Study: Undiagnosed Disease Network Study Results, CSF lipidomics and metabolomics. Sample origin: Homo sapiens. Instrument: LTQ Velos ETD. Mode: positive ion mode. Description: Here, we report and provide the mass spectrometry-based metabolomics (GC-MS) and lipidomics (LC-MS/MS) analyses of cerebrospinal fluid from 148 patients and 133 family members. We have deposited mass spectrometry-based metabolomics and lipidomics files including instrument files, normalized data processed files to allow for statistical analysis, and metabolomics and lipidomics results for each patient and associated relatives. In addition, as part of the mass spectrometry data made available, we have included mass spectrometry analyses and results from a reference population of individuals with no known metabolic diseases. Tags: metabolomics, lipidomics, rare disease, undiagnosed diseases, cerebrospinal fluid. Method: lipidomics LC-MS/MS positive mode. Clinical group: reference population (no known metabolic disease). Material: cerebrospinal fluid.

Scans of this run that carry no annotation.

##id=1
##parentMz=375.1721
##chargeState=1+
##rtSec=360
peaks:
263.0472 ... 47%
319.1098 ... 100%
375.1729 ... 59%

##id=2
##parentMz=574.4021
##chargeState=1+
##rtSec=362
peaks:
153.0106 ... 3%
169.0404 ... 5%
267.0583 ... 5%
272.9977 ... 6%
275.1014 ... 11%
282.0865 ... 6%
291.2010 ... 5%
296.2429 ... 4%
330.3573 ... 4%
351.2459 ... 3%
364.8177 ... 5%
397.2045 ... 4%
420.3058 ... 16%
431.2560 ... 13%
436.0934 ... 5%
464.1069 ... 7%
467.1742 ... 4%
472.8387 ... 7%
474.3178 ... 4%
481.1078 ... 100%
482.0710 ... 22%
487.3476 ... 25%
488.2854 ... 17%
489.4197 ... 6%
497.0614 ... 8%
497.7613 ... 4%
505.5363 ... 4%
516.5452 ... 3%
519.1526 ... 7%
521.1766 ... 4%
523.2944 ... 5%
528.3583 ... 8%
539.1866 ... 11%
556.3350 ... 12%
557.4976 ... 11%
565.9294 ... 6%

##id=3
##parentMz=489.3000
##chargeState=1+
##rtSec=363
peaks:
375.1654 ... 2%
376.1827 ... 7%
377.1529 ... 9%
431.3488 ... 4%
432.2755 ... 40%
433.2261 ... 100%
434.1089 ... 1%
471.3219 ... 23%
472.3147 ... 33%

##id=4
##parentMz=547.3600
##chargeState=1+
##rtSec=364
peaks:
253.2712 ... 3%
285.2693 ... 2%
299.0965 ... 2%
343.1503 ... 2%
344.0376 ... 3%
352.9935 ... 2%
367.1527 ... 4%
377.4093 ... 2%
403.3359 ... 3%
415.4014 ... 2%
417.5125 ... 4%
428.8408 ... 2%
429.4571 ... 2%
431.2613 ... 2%
456.2974 ... 2%
459.2798 ... 2%
460.1450 ... 2%
471.2939 ... 2%
473.3658 ... 2%
475.4296 ... 4%
479.3139 ... 5%
486.1526 ... 4%
487.2988 ... 95%
488.3058 ... 26%
489.1641 ... 2%
491.3051 ... 7%
501.3221 ... 3%
509.2990 ... 2%
510.0533 ... 4%
512.3883 ... 2%
515.1329 ... 4%
528.7732 ... 7%
529.4951 ... 31%
530.4945 ... 43%
538.2773 ... 100%
538.9438 ... 21%

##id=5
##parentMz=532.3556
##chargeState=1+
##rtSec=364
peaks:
375.2375 ... 2%
431.1800 ... 22%
487.2741 ... 100%
488.1895 ... 1%
515.3638 ... 10%

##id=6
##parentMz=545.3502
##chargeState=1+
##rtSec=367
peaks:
345.2782 ... 49%
355.1205 ... 18%
405.4631 ... 32%
438.4429 ... 53%
464.2041 ... 55%
469.7108 ... 8%
471.2718 ... 72%
476.0058 ... 100%
489.3233 ... 61%
496.3854 ... 21%
499.2159 ... 26%
510.3648 ... 56%
527.4833 ... 76%

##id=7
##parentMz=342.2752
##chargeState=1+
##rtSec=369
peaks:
86.1154 ... 10%
114.0654 ... 2%
132.0476 ... 100%
228.2292 ... 1%
296.2794 ... 29%
296.9268 ... 1%
324.2716 ... 46%
325.3369 ... 1%

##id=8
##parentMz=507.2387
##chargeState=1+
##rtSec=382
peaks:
111.9482 ... 10%
123.0375 ... 11%
129.0874 ... 10%
133.0863 ... 38%
153.1309 ... 15%
173.9507 ... 27%
239.0490 ... 14%
240.9360 ... 25%
277.0207 ... 89%
333.0834 ... 51%
337.8594 ... 11%
351.9540 ... 15%
369.2979 ... 100%
394.6565 ... 12%
403.9843 ... 11%
424.9887 ... 15%
451.0294 ... 39%
460.9488 ... 16%
488.9496 ... 61%

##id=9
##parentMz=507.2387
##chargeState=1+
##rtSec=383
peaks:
253.1352 ... 2%
273.8539 ... 2%
277.0754 ... 5%
307.1462 ... 2%
313.1400 ... 2%
321.3419 ... 2%
333.1441 ... 4%
335.1993 ... 2%
339.2927 ... 3%
357.9043 ... 2%
369.2834 ... 5%
377.4438 ... 2%
383.3865 ... 3%
400.4320 ... 4%
403.3484 ... 2%
406.7450 ... 4%
407.4186 ... 2%
409.1140 ... 2%
414.8317 ... 5%
419.2937 ... 3%
425.1708 ... 2%
433.1188 ... 3%
445.2601 ... 2%
447.1490 ... 15%
448.3437 ... 4%
449.2212 ... 20%
451.0108 ... 8%
459.9673 ... 2%
461.2500 ... 2%
463.1721 ... 3%
475.3040 ... 3%
477.0940 ... 2%
489.2244 ... 24%
490.2820 ... 6%
498.7814 ... 100%
499.6673 ... 3%

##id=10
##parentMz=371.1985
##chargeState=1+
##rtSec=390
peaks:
83.0791 ... 8%
101.0636 ... 4%
151.1573 ... 2%
158.9983 ... 49%
164.9981 ... 9%
211.0278 ... 6%
215.0619 ... 100%
270.9930 ... 3%
311.2101 ... 2%
315.1152 ... 6%
353.1310 ... 4%
355.0761 ... 10%
371.2039 ... 53%

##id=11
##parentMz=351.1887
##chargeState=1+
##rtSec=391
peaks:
143.0988 ... 2%
144.1686 ... 3%
168.0019 ... 100%
171.0904 ... 34%
172.0847 ... 9%
189.1622 ... 1%
218.0762 ... 30%
219.1328 ... 11%
224.0632 ... 55%
278.1595 ... 4%
291.1071 ... 1%
293.2220 ... 2%
295.0864 ... 55%
332.3373 ... 1%
333.2727 ... 12%
334.1735 ... 1%

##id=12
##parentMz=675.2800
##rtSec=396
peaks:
200.9898 ... 2%
331.0859 ... 1%
332.0896 ... 1%
333.0837 ... 7%
387.1497 ... 2%
388.1528 ... 3%
389.1465 ... 14%
506.0983 ... 2%
507.0924 ... 12%
561.1583 ... 3%
562.1613 ... 13%
563.1558 ... 81%
617.2192 ... 2%
618.2238 ... 14%
619.2183 ... 100%
675.2819 ... 34%

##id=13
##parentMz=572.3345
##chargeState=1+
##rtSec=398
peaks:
125.0064 ... 1%
184.0249 ... 100%
184.8669 ... 1%
487.3161 ... 1%
513.4067 ... 2%
537.3859 ... 1%
553.4382 ... 2%
554.3542 ... 5%
555.4065 ... 5%
563.9913 ... 1%
572.3356 ... 26%

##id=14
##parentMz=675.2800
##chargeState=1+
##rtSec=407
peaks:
198.9925 ... 1%
200.9895 ... 6%
239.0476 ... 1%
277.0215 ... 2%
331.0865 ... 2%
332.0900 ... 2%
333.0839 ... 15%
351.0943 ... 1%
387.1494 ... 2%
388.1530 ... 3%
389.1468 ... 18%
451.0302 ... 1%
505.0951 ... 1%
506.0994 ... 4%
507.0927 ... 22%
561.1588 ... 4%
562.1617 ... 16%
563.1559 ... 100%
618.2240 ... 9%
619.2186 ... 70%
675.2822 ... 14%

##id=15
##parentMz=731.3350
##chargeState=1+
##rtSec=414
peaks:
357.2356 ... 1%
391.1959 ... 1%
451.2969 ... 1%
521.3774 ... 1%
573.3963 ... 1%
617.0767 ... 1%
618.3463 ... 1%
633.2198 ... 4%
641.5001 ... 2%
643.5615 ... 1%
655.4944 ... 2%
671.3176 ... 2%
673.2684 ... 100%
674.3121 ... 1%
675.2726 ... 5%
676.1992 ... 1%
688.5576 ... 1%
689.2441 ... 1%
693.0322 ... 1%
695.7438 ... 1%
713.5490 ... 20%
714.5239 ... 9%

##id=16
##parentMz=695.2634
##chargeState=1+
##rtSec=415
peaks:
489.0585 ... 2%
639.2082 ... 11%
640.1887 ... 3%
695.2691 ... 100%

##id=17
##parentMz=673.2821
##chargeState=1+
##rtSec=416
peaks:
198.9925 ... 6%
239.0470 ... 2%
275.0238 ... 1%
331.0865 ... 17%
349.0971 ... 2%
387.1496 ... 20%
449.0330 ... 2%
505.0950 ... 22%
561.1580 ... 100%
617.2201 ... 68%
673.2834 ... 13%

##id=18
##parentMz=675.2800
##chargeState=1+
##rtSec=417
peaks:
198.9928 ... 2%
200.9892 ... 5%
239.0470 ... 2%
277.0201 ... 1%
331.0859 ... 2%
332.0891 ... 2%
333.0835 ... 14%
351.0942 ... 1%
387.1482 ... 2%
388.1524 ... 3%
389.1463 ... 17%
451.0304 ... 1%
505.0969 ... 1%
506.0997 ... 4%
507.0924 ... 22%
561.1570 ... 4%
562.1612 ... 15%
563.1555 ... 100%
618.2236 ... 9%
619.2182 ... 69%
675.2819 ... 13%

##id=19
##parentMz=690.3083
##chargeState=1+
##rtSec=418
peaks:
184.1001 ... 4%
309.1920 ... 4%
504.4133 ... 7%
505.4163 ... 7%
506.3617 ... 4%
516.4108 ... 4%
533.8481 ... 4%
538.9519 ... 4%
551.4984 ... 7%
552.5757 ... 40%
553.5270 ... 6%
557.3710 ... 7%
560.5467 ... 4%
597.0809 ... 5%
599.6302 ... 9%
605.2733 ... 12%
613.2051 ... 40%
614.2953 ... 6%
616.4650 ... 4%
617.4945 ... 7%
628.2691 ... 6%
630.4193 ... 13%
631.3229 ... 55%
632.2873 ... 14%
647.2821 ... 17%
651.6644 ... 6%
652.5751 ... 5%
654.4369 ... 8%
655.5584 ... 5%
658.5718 ... 7%
664.7841 ... 8%
671.6713 ... 9%
672.5307 ... 57%
673.4317 ... 100%
676.6619 ... 4%
681.2493 ... 7%

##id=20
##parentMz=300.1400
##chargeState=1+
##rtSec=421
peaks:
95.1162 ... 4%
127.0293 ... 4%
159.0544 ... 3%
165.2021 ... 4%
169.1086 ... 3%
171.0823 ... 3%
173.2055 ... 2%
184.2277 ... 3%
197.1735 ... 2%
211.8046 ... 7%
213.1919 ... 2%
218.1996 ... 3%
223.1938 ... 3%
224.9347 ... 6%
226.2052 ... 2%
228.2616 ... 82%
230.1742 ... 4%
240.1818 ... 29%
241.1730 ... 5%
242.0539 ... 4%
243.1348 ... 5%
245.1407 ... 4%
247.1277 ... 2%
253.2037 ... 4%
254.2507 ... 4%
255.2217 ... 3%
257.1791 ... 11%
258.1322 ... 7%
259.1228 ... 3%
259.8826 ... 3%
264.2923 ... 10%
265.1270 ... 7%
268.1499 ... 5%
271.2333 ... 17%
282.1518 ... 100%
283.1312 ... 52%

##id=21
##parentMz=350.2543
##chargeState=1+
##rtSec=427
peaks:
115.1250 ... 4%
143.0781 ... 6%
144.0855 ... 6%
159.1007 ... 1%
171.1119 ... 100%
189.1789 ... 1%
218.1142 ... 90%
305.3436 ... 4%
315.2591 ... 1%
332.2288 ... 7%
333.2913 ... 4%

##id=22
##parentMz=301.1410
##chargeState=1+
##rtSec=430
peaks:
123.1109 ... 5%
135.0822 ... 3%
139.1125 ... 3%
147.0463 ... 2%
151.1605 ... 2%
159.1909 ... 2%
165.1007 ... 3%
167.1783 ... 3%
171.0942 ... 3%
173.2145 ... 7%
177.1640 ... 2%
185.1277 ... 3%
190.9943 ... 5%
193.2312 ... 5%
199.2044 ... 3%
207.2634 ... 3%
213.1446 ... 4%
215.2237 ... 6%
217.1154 ... 4%
227.1714 ... 4%
229.1666 ... 4%
231.2185 ... 3%
240.2373 ... 14%
241.2927 ... 14%
243.2187 ... 13%
245.1877 ... 14%
255.2014 ... 34%
257.2491 ... 4%
258.1626 ... 4%
259.2159 ... 16%
265.2496 ... 10%
269.2122 ... 3%
273.3427 ... 21%
282.2775 ... 9%
283.1914 ... 100%
284.1821 ... 2%

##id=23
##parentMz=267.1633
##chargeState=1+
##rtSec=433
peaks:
69.0988 ... 4%
121.0946 ... 6%
123.1250 ... 24%
125.1672 ... 5%
137.1821 ... 8%
145.0775 ... 5%
147.1320 ... 4%
151.1579 ... 8%
155.0508 ... 7%
161.1563 ... 4%
163.1399 ... 4%
165.1400 ... 5%
169.0384 ... 59%
171.1249 ... 7%
176.1829 ... 5%
177.1822 ... 5%
179.2208 ... 5%
181.1768 ... 8%
183.1074 ... 24%
185.2244 ... 16%
189.1772 ... 7%
191.1987 ... 4%
193.1790 ... 10%
195.1466 ... 4%
197.1177 ... 32%
203.2249 ... 14%
205.2185 ... 4%
207.2017 ... 18%
209.1318 ... 24%
211.1622 ... 50%
221.1161 ... 20%
225.1701 ... 25%
231.2880 ... 22%
235.2468 ... 4%
239.2146 ... 8%
249.2292 ... 100%

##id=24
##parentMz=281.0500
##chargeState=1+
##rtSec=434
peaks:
109.0775 ... 3%
112.9091 ... 2%
123.1034 ... 7%
125.1044 ... 2%
137.0878 ... 3%
138.9308 ... 4%
149.0699 ... 7%
150.1952 ... 4%
153.1635 ... 3%
155.1014 ... 2%
165.0202 ... 3%
169.1532 ... 8%
173.1103 ... 2%
175.0593 ... 2%
179.1758 ... 3%
193.1625 ... 9%
197.1439 ... 2%
203.1405 ... 3%
205.0691 ... 4%
206.0712 ... 5%
207.1335 ... 23%
211.1226 ... 3%
219.2378 ... 2%
221.2003 ... 13%
223.1336 ... 5%
225.1410 ... 3%
235.1963 ... 9%
237.1363 ... 5%
239.2062 ... 7%
244.1465 ... 3%
245.2430 ... 18%
249.2037 ... 2%
251.1737 ... 2%
253.2771 ... 5%
263.1490 ... 100%
264.2778 ... 11%

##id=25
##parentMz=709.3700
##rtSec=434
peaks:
127.9005 ... 7%
133.0860 ... 7%
184.0735 ... 100%
193.1885 ... 5%
221.0498 ... 9%
241.7709 ... 7%
344.9366 ... 7%
380.2223 ... 7%
381.2028 ... 7%
406.3243 ... 8%
449.4728 ... 7%
456.4187 ... 6%
481.0979 ... 16%
549.4740 ... 6%
649.3661 ... 17%
649.4474 ... 6%
653.1749 ... 20%
664.6465 ... 8%
665.6587 ... 48%
667.3796 ... 8%
692.2723 ... 7%

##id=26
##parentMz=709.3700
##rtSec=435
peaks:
184.1089 ... 5%
409.2477 ... 7%
435.1145 ... 5%
460.1372 ... 5%
479.2342 ... 5%
481.1761 ... 15%
553.4934 ... 5%
593.7158 ... 6%
597.2461 ... 7%
605.6840 ... 6%
611.2512 ... 6%
619.4856 ... 10%
623.9821 ... 18%
625.1940 ... 6%
633.4524 ... 8%
635.1158 ... 13%
636.1824 ... 5%
647.3837 ... 6%
648.8046 ... 14%
649.4988 ... 44%
650.2684 ... 17%
651.3720 ... 54%
652.4749 ... 19%
653.3341 ... 54%
663.4902 ... 5%
664.7522 ... 18%
665.6738 ... 46%
666.5723 ... 14%
667.4306 ... 12%
671.1307 ... 12%
673.3093 ... 17%
677.6553 ... 13%
679.5617 ... 5%
691.3464 ... 100%
692.4979 ... 31%
701.0034 ... 7%

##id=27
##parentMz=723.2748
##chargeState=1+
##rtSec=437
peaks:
245.0538 ... 2%
310.9779 ... 3%
367.0287 ... 23%
423.0601 ... 8%
437.1110 ... 20%
611.1263 ... 5%
667.2125 ... 100%
705.4819 ... 1%
706.4835 ... 1%

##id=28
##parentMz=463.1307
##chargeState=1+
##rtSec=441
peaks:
163.1853 ... 13%
164.0180 ... 8%
165.0257 ... 4%
191.1928 ... 6%
192.1512 ... 5%
209.1226 ... 18%
210.2197 ... 17%
253.1782 ... 5%
257.0111 ... 7%
279.2106 ... 5%
302.7820 ... 4%
311.3548 ... 5%
343.3102 ... 4%
347.1232 ... 6%
351.2759 ... 4%
367.2983 ... 4%
375.2587 ... 9%
377.3695 ... 8%
401.3604 ... 9%
403.1870 ... 34%
404.3323 ... 6%
405.3627 ... 15%
407.1551 ... 11%
415.2526 ... 5%
417.0776 ... 15%
419.4098 ... 8%
421.2502 ... 6%
422.1911 ... 6%
426.2108 ... 4%
427.2485 ... 8%
431.2763 ... 29%
435.4482 ... 5%
444.4368 ... 34%
445.3826 ... 100%
446.1744 ... 40%
454.9507 ... 10%

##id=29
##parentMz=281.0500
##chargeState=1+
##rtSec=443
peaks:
78.9798 ... 2%
82.1130 ... 2%
92.9534 ... 2%
95.1326 ... 7%
123.1253 ... 3%
125.1286 ... 6%
128.9713 ... 3%
135.1248 ... 5%
138.1745 ... 3%
139.1837 ... 3%
147.1157 ... 3%
149.0166 ... 10%
150.0716 ... 4%
152.0234 ... 4%
153.1591 ... 6%
155.0307 ... 3%
161.1287 ... 4%
166.1163 ... 3%
179.0695 ... 3%
181.2256 ... 2%
193.1288 ... 16%
199.1785 ... 8%
205.1938 ... 9%
206.1978 ... 10%
207.1413 ... 37%
221.1040 ... 9%
223.1549 ... 6%
225.2068 ... 16%
227.1350 ... 4%
235.2688 ... 24%
237.1128 ... 3%
239.2625 ... 7%
245.2238 ... 26%
249.1680 ... 13%
263.2892 ... 100%
264.2963 ... 11%

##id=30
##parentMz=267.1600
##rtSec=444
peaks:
111.0663 ... 7%
115.1381 ... 4%
123.0655 ... 28%
133.1697 ... 5%
137.1345 ... 5%
139.1711 ... 6%
143.1843 ... 4%
153.0706 ... 4%
155.0405 ... 7%
156.9588 ... 4%
161.2091 ... 4%
165.1640 ... 6%
167.1263 ... 8%
169.1544 ... 51%
171.1259 ... 7%
176.2280 ... 5%
177.1463 ... 5%
179.2241 ... 11%
183.1694 ... 21%
189.1223 ... 5%
193.0925 ... 9%
197.1472 ... 11%
203.1847 ... 14%
205.1702 ... 4%
207.2143 ... 25%
208.1481 ... 4%
209.1434 ... 34%
211.1754 ... 26%
221.1522 ... 11%
223.2476 ... 6%
225.2819 ... 38%
231.1813 ... 25%
235.1989 ... 8%
239.0156 ... 6%
249.2331 ... 100%
250.2936 ... 9%

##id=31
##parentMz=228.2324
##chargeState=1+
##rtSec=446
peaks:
57.0720 ... 3%
83.0884 ... 9%
88.0631 ... 100%
97.0075 ... 11%
102.0718 ... 71%
109.1391 ... 5%
119.0957 ... 4%
128.1569 ... 6%
144.1647 ... 12%
149.1354 ... 3%
156.0685 ... 5%
169.9431 ... 13%
172.1808 ... 8%
175.1808 ... 34%
192.0498 ... 9%
193.1360 ... 86%
200.8473 ... 7%
210.1914 ... 52%
211.1231 ... 90%
212.0467 ... 12%

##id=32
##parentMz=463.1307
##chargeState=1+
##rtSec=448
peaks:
93.9144 ... 5%
158.8530 ... 6%
163.1169 ... 100%
164.1232 ... 30%
168.0582 ... 13%
175.0958 ... 7%
178.8920 ... 7%
243.9803 ... 7%
255.0945 ... 6%
289.9387 ... 7%
322.2958 ... 7%
367.2072 ... 8%
431.1780 ... 12%
457.0637 ... 7%

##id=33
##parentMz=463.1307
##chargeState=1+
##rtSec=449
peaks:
121.0403 ... 4%
136.1263 ... 5%
162.1894 ... 5%
163.1746 ... 31%
164.1617 ... 13%
179.1753 ... 5%
193.1317 ... 5%
257.1270 ... 4%
291.1162 ... 7%
298.1247 ... 4%
303.0525 ... 6%
319.3431 ... 4%
323.1114 ... 6%
343.2578 ... 5%
345.1294 ... 4%
352.9775 ... 4%
367.2941 ... 4%
373.4258 ... 12%
375.3205 ... 9%
383.4738 ... 4%
385.3669 ... 6%
395.0735 ... 7%
401.3745 ... 11%
402.4910 ... 9%
403.2322 ... 26%
405.3070 ... 13%
406.3047 ... 5%
407.2497 ... 8%
417.4887 ... 5%
419.2747 ... 5%
427.3470 ... 16%
428.3010 ... 7%
431.2356 ... 8%
445.3982 ... 100%
446.2669 ... 37%
455.0181 ... 17%

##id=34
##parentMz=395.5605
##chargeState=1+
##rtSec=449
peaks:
90.1261 ... 1%
94.0800 ... 3%
95.0862 ... 100%
96.0928 ... 2%
238.9848 ... 1%
264.9655 ... 1%

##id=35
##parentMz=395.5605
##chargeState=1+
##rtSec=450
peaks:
94.0993 ... 5%
95.1029 ... 100%
96.0827 ... 13%
239.1859 ... 1%
267.2235 ... 1%
307.2898 ... 1%
335.1971 ... 4%
337.2049 ... 2%
339.0898 ... 2%
348.6766 ... 2%
359.1987 ... 1%
363.1389 ... 1%
376.7649 ... 15%
378.2101 ... 3%

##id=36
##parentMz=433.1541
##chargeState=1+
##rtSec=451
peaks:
147.1237 ... 2%
159.0690 ... 3%
162.9452 ... 1%
187.1110 ... 2%
192.9995 ... 1%
205.0538 ... 2%
215.1335 ... 13%
223.0569 ... 10%
227.0144 ... 2%
243.2509 ... 1%
244.9725 ... 13%
271.1867 ... 6%
279.1060 ... 32%
321.0439 ... 36%
326.7172 ... 1%
335.1650 ... 39%
377.0653 ... 100%
377.6794 ... 3%
415.2693 ... 3%
416.2466 ... 1%

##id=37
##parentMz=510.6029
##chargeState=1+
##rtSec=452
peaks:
133.0843 ... 6%
134.0906 ... 5%
136.1061 ... 2%
149.0791 ... 1%
150.0855 ... 3%
162.1109 ... 9%
163.1171 ... 50%
164.1233 ... 32%
173.0791 ... 1%
190.0837 ... 2%
191.0900 ... 40%
191.1118 ... 2%
192.0961 ... 100%
192.1176 ... 2%
193.1021 ... 36%
209.1229 ... 3%
210.1290 ... 73%
211.1338 ... 3%
492.5960 ... 1%
510.6055 ... 2%

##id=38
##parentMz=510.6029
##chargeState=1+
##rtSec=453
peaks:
133.0520 ... 2%
134.0859 ... 1%
136.1131 ... 1%
149.0577 ... 1%
150.0716 ... 2%
151.0875 ... 1%
162.1237 ... 4%
163.1130 ... 13%
164.0823 ... 3%
190.0796 ... 1%
191.0802 ... 17%
192.0793 ... 38%
193.0838 ... 15%
210.1047 ... 100%
211.0887 ... 7%
390.4399 ... 2%
464.5616 ... 35%
490.5797 ... 4%
491.5967 ... 42%
492.5532 ... 58%
493.3270 ... 3%

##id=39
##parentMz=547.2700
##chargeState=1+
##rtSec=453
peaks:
237.2305 ... 5%
284.1243 ... 3%
320.2918 ... 4%
339.0788 ... 3%
355.1835 ... 3%
357.0858 ... 3%
373.1588 ... 2%
379.3556 ... 3%
415.2573 ... 4%
429.3557 ... 2%
449.5134 ... 3%
456.2980 ... 2%
457.2334 ... 7%
459.2613 ... 3%
461.4742 ... 2%
462.7888 ... 2%
469.3239 ... 2%
470.4734 ... 6%
473.2995 ... 3%
475.6729 ... 3%
484.2094 ... 2%
485.3621 ... 4%
487.3103 ... 12%
489.1511 ... 16%
491.1806 ... 44%
501.2990 ... 3%
503.4617 ... 16%
504.7186 ... 4%
511.3153 ... 9%
512.5455 ... 4%
515.4367 ... 3%
517.0397 ... 2%
528.3434 ... 9%
529.4014 ... 100%
530.4563 ... 64%
538.4905 ... 6%

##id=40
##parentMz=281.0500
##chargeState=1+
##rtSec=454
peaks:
93.8584 ... 1%
95.0852 ... 2%
102.0875 ... 1%
109.1013 ... 1%
122.8975 ... 1%
123.0799 ... 1%
123.1168 ... 1%
150.0267 ... 1%
194.9808 ... 1%
221.1131 ... 1%
221.9734 ... 1%
223.0945 ... 1%
239.1443 ... 2%
245.1157 ... 1%
246.2302 ... 1%
258.8008 ... 1%
260.8057 ... 1%
265.0188 ... 2%
281.0517 ... 100%
